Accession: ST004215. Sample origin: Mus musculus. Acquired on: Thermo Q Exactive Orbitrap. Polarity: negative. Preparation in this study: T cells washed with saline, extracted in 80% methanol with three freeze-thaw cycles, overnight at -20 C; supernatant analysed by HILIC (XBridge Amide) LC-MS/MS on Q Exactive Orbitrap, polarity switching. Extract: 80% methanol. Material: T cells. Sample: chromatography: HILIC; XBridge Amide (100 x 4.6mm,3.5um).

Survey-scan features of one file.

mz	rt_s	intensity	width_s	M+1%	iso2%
91.030	93	4.7e5	10	-	-
68.014	93	4.5e5	25	-	-
92.026	93	4.1e5	6	-	-
97.041	93	3.7e5	13	-	-
124.052	93	3.3e5	6	-	-
132.057	93	2.6e5	8	-	-
136.052	93	2.5e5	6	-	-
123.056	93	2.4e5	192	-	-
134.036	93	2.2e5	8	-	-
130.041	93	2.2e5	6	-	-
110.036	93	1.9e5	11	-	-
82.030	93	1.8e5	10	-	-
116.025	93	1.7e5	6	-	-
157.052	93	1.5e5	6	-	-
148.052	93	1.4e5	8	-	-
171.067	93	1.3e5	15	-	-
159.067	93	1.2e5	6	-	-
178.062	93	1.1e5	8	-	-
142.041	93	6.3e4	13	-	-
172.062	93	5.0e4	42	-	-
267.090	93	3.6e4	8	-	-
84.009	95	2.9e5	12	-	-
130.068	95	6.7e4	13	-	-
130.091	97	4.1e5	52	-	-
199.109	97	2.8e5	161	13	-
130.127	97	2.1e5	15	-	-
116.076	97	1.6e5	100	-	-
116.075	97	1.4e5	39	-	-
221.067	97	1.2e5	148	-	-
102.056	97	9.2e4	238	-	-
130.077	97	7.8e4	20	-	-
228.064	97	6.8e4	27	-	-
130.075	97	6.4e4	17	-	-
195.114	97	6.3e4	22	-	-
146.102	97	6.1e4	74	-	-
116.077	97	6.1e4	88	-	-
130.097	97	6.0e4	30	-	-
214.049	97	4.1e4	23	-	-
195.087	97	4.0e4	71	-	-
132.067	97	3.3e4	50	-	-
